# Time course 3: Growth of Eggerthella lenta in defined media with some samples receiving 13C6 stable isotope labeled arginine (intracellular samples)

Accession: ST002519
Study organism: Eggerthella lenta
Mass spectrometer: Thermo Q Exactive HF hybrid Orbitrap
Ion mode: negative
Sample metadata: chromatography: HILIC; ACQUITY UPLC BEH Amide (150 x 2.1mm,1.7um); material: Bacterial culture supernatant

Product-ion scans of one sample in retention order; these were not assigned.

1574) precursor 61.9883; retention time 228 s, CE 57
mass/charge    Rel. Int. (%)
-----------------------------
61.988         100

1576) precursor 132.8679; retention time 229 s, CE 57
mass/charge    Rel. Int. (%)
-----------------------------
132.868        100
63.188         2
56.937         2
91.647         2
85.326         1
64.309         1

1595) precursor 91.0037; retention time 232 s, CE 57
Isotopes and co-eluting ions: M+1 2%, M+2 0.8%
mass/charge    Rel. Int. (%)
-----------------------------
79.092         100
78.465         78
62.877         77

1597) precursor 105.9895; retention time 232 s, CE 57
mass/charge    Rel. Int. (%)
-----------------------------
59.996         100
105.989        11
82.126         3
93.509         3
100.439        3

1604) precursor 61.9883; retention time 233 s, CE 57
mass/charge    Rel. Int. (%)
-----------------------------
61.988         100

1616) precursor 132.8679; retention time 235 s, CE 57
mass/charge    Rel. Int. (%)
-----------------------------
132.868        100
103.449        2
83.980         1
50.095         1
55.392         1

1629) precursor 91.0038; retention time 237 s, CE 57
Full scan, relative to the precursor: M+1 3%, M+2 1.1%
mass/charge    Rel. Int. (%)
-----------------------------
85.663         100
58.921         98
62.271         98

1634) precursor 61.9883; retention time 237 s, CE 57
mass/charge    Rel. Int. (%)
-----------------------------
61.988         100

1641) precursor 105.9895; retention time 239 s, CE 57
mass/charge    Rel. Int. (%)
-----------------------------
59.996         100
105.990        14
72.147         4
59.748         3

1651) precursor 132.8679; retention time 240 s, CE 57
mass/charge    Rel. Int. (%)
-----------------------------
132.868        100
88.802         2
53.602         2
58.002         1

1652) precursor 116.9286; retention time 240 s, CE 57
mass/charge    Rel. Int. (%)
-----------------------------
116.929        100
73.030         87
99.926         80
99.009         8
100.927        3

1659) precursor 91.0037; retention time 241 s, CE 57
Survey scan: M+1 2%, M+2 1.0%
mass/charge    Rel. Int. (%)
-----------------------------
80.832         100
83.888         71
57.343         70

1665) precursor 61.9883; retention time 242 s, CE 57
mass/charge    Rel. Int. (%)
-----------------------------
61.988         100

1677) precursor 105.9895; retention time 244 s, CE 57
mass/charge    Rel. Int. (%)
-----------------------------
59.996         100
105.989        11
89.916         3
99.077         3
71.028         3

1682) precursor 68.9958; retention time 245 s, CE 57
mass/charge    Rel. Int. (%)
-----------------------------
68.996         100
57.312         2

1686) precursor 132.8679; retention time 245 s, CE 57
mass/charge    Rel. Int. (%)
-----------------------------
132.868        100
107.038        2
114.979        1
85.119         1

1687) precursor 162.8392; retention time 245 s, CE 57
mass/charge    Rel. Int. (%)
-----------------------------
162.839        100
61.988         14
66.009         3
101.871        2
115.922        2

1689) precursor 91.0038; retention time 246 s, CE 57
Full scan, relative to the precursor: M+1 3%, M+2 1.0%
mass/charge    Rel. Int. (%)
-----------------------------
67.977         100
61.630         95
69.092         89
87.070         86
52.562         85

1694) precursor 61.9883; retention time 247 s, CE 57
mass/charge    Rel. Int. (%)
-----------------------------
61.988         100

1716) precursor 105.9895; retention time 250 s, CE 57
mass/charge    Rel. Int. (%)
-----------------------------
59.996         100
105.990        13
80.153         4
58.776         3
59.044         3

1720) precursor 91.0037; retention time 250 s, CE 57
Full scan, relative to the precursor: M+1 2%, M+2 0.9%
mass/charge    Rel. Int. (%)
-----------------------------
62.010         100
82.702         99

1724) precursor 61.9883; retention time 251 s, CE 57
mass/charge    Rel. Int. (%)
-----------------------------
61.988         100

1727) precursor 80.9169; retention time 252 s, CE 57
mass/charge    Rel. Int. (%)
-----------------------------
80.917         100

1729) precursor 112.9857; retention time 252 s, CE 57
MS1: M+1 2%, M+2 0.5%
mass/charge    Rel. Int. (%)
-----------------------------
68.996         100
112.986        4

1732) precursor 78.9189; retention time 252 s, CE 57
mass/charge    Rel. Int. (%)
-----------------------------
78.919         100
78.959         1

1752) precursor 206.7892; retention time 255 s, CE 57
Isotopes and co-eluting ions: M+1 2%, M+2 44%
mass/charge    Rel. Int. (%)
-----------------------------
206.789        100
80.917         93
78.919         60
61.988         5

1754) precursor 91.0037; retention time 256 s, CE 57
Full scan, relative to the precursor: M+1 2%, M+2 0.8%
mass/charge    Rel. Int. (%)
-----------------------------
83.217         100
56.302         98
68.042         95
67.553         92
62.807         88

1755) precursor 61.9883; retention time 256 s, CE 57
mass/charge    Rel. Int. (%)
-----------------------------
61.988         100

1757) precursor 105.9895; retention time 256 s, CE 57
mass/charge    Rel. Int. (%)
-----------------------------
59.996         100
105.989        12

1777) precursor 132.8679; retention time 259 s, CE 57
mass/charge    Rel. Int. (%)
-----------------------------
132.868        100
75.070         1

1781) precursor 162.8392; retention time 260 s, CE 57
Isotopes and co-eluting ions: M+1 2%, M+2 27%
mass/charge    Rel. Int. (%)
-----------------------------
162.839        100
61.988         15
101.098        2
69.959         2
73.059         2

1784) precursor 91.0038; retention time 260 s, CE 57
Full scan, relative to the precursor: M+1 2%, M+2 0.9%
mass/charge    Rel. Int. (%)
-----------------------------
67.010         100
64.174         79

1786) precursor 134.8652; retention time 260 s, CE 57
mass/charge    Rel. Int. (%)
-----------------------------
134.865        100
104.114        1

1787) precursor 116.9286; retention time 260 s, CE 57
mass/charge    Rel. Int. (%)
-----------------------------
116.929        100
73.030         84
99.926         56
99.009         9
100.926        2

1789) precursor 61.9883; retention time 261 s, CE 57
mass/charge    Rel. Int. (%)
-----------------------------
61.988         100

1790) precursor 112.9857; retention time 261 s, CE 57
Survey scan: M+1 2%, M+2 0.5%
mass/charge    Rel. Int. (%)
-----------------------------
68.996         100
112.986        3

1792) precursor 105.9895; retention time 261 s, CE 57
mass/charge    Rel. Int. (%)
-----------------------------
59.996         100
105.989        10
50.694         3

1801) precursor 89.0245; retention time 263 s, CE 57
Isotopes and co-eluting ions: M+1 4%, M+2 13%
mass/charge    Rel. Int. (%)
-----------------------------
89.024         100
71.014         4

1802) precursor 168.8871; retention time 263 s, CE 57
mass/charge    Rel. Int. (%)
-----------------------------
122.894        100
61.988         21
122.916        2
122.867        2

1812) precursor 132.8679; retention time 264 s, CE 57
mass/charge    Rel. Int. (%)
-----------------------------
132.868        100
118.437        1

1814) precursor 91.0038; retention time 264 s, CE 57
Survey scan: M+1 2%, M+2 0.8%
mass/charge    Rel. Int. (%)
-----------------------------
50.804         100
54.501         93
65.985         87
66.191         83

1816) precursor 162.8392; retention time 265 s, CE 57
mass/charge    Rel. Int. (%)
-----------------------------
162.839        100
61.988         15
66.010         4
83.982         3
160.961        3

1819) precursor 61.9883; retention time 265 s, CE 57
mass/charge    Rel. Int. (%)
-----------------------------
61.988         100

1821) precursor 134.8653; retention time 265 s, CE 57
mass/charge    Rel. Int. (%)
-----------------------------
134.865        100
69.898         1
83.984         1

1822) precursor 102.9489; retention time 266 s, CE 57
mass/charge    Rel. Int. (%)
-----------------------------
59.014         100
87.925         4
89.926         3
95.899         2
53.043         2

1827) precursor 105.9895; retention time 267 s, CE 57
mass/charge    Rel. Int. (%)
-----------------------------
59.996         100
105.989        15
92.195         3
75.220         3
90.901         3
71.603         3

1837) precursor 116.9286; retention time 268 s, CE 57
mass/charge    Rel. Int. (%)
-----------------------------
116.929        100
73.030         86
99.926         72
99.009         8
100.926        4

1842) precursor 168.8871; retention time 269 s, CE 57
mass/charge    Rel. Int. (%)
-----------------------------
122.894        100
61.988         20
122.919        2

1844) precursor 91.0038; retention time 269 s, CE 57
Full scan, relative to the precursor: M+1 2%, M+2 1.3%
mass/charge    Rel. Int. (%)
-----------------------------
75.565         100
54.431         98
57.480         89
68.853         86

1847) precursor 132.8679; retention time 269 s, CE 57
mass/charge    Rel. Int. (%)
-----------------------------
132.868        100
104.909        2
108.336        1
59.759         1

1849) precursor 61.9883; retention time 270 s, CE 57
mass/charge    Rel. Int. (%)
-----------------------------
61.988         100
